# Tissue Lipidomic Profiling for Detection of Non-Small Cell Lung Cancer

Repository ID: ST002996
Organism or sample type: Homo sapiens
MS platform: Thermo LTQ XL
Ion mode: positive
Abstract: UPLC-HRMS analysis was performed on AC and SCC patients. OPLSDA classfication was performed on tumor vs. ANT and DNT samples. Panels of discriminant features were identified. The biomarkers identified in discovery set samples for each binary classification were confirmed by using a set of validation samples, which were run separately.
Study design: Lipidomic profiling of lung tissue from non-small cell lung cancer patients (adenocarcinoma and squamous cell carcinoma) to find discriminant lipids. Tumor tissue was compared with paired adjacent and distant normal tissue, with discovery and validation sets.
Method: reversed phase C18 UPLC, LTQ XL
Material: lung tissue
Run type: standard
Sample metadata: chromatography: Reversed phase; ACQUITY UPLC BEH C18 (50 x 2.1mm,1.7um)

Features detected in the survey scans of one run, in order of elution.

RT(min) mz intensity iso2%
11.31 152.946 1.8e3 -
11.31 79.022 1.6e3 -
11.31 118.121 1.5e3 -
11.31 289.225 1.5e3 -
11.31 385.338 1.4e3 -
11.31 153.101 1.3e3 -
11.31 282.927 1.3e3 -
11.35 101.070 4.9e3 -
11.35 618.832 1.9e3 -
11.35 130.086 1.8e3 -
11.35 88.572 1.7e3 -
11.35 360.177 1.6e3 -
11.35 148.076 1.6e3 -
11.35 139.049 1.4e3 -
11.35 203.221 1.4e3 -
11.35 191.000 1.2e3 -
11.35 95.059 1.2e3 -
11.35 53.978 1.1e3 -
11.39 212.150 2.9e3 -
11.39 174.128 1.8e3 -
11.43 53.981 1.1e3 -
11.47 158.963 7.3e3 -
11.47 167.013 2.1e3 -
11.47 117.101 1.8e3 -
11.51 168.124 3.9e3 -
11.51 386.354 2.8e3 -
11.51 86.059 2.3e3 -
11.51 116.081 1.2e3 -
11.55 84.078 7.8e3 -
11.55 121.119 4.9e3 -
11.55 300.199 2.3e3 -
11.55 138.056 2.1e3 -
11.55 1142.263 1.2e3 -
11.59 195.123 3.7e3 -
11.59 429.390 2.8e3 -
11.59 197.450 1.7e3 -
11.59 167.080 1.0e3 -
11.63 197.366 6.9e3 -
11.63 146.164 3.1e3 -
11.63 429.415 3.0e3 -
11.63 188.127 1.5e3 -
11.63 243.004 1.3e3 -
11.63 306.241 1.3e3 -
11.67 384.334 3.5e3 -
11.67 384.354 3.3e3 -
11.67 374.347 2.7e3 -
11.67 53.971 2.0e3 -
11.67 139.122 1.8e3 -
11.67 158.080 1.8e3 -
11.67 332.150 1.5e3 -
11.67 178.158 1.4e3 -
11.71 324.219 5.8e3 -
11.71 143.153 1.7e3 -
11.71 156.080 1.6e3 -
11.75 237.092 2.1e3 -
11.75 124.095 1.1e3 -
11.75 429.371 1.1e3 -
11.79 146.979 2.3e3 -
11.79 186.147 1.8e3 -
11.79 82.944 1.4e3 -
11.83 197.375 7.1e3 -
11.83 193.973 3.7e3 -
11.83 146.080 2.4e3 -
11.83 238.049 2.0e3 -
11.87 53.976 1.5e3 -
11.87 121.973 1.1e3 -
11.91 199.276 2.4e3 -
11.91 190.123 1.5e3 -
11.91 282.122 1.0e3 -
11.95 338.331 2.0e3 -
11.95 205.119 1.8e3 -
11.95 79.022 1.4e3 -
11.95 132.064 1.2e3 -
11.95 171.990 1.0e3 -
11.99 330.334 3.8e3 -
11.99 289.226 1.6e3 -
11.99 306.240 1.5e3 -
11.99 197.458 1.4e3 -
11.99 148.076 1.3e3 -
11.99 371.324 1.3e3 -
12.03 240.142 2.9e3 -
12.03 967.007 2.5e3 -
12.03 284.293 2.0e3 -
12.03 119.089 1.4e3 -
12.03 60.439 1.3e3 -
12.03 176.091 1.1e3 -
12.07 72.080 7.3e3 -
12.07 186.044 5.0e3 -
12.07 104.087 1.5e3 -
12.07 116.081 1.3e3 -
12.07 294.204 1.3e3 -
12.11 199.284 4.7e3 -
12.11 180.100 2.0e3 -
12.11 88.571 1.7e3 -
12.11 315.760 1.7e3 -
12.11 431.414 1.7e3 -
12.11 174.111 1.3e3 -
12.11 412.375 1.2e3 -
12.11 213.151 1.2e3 -
12.11 680.476 1.2e3 -
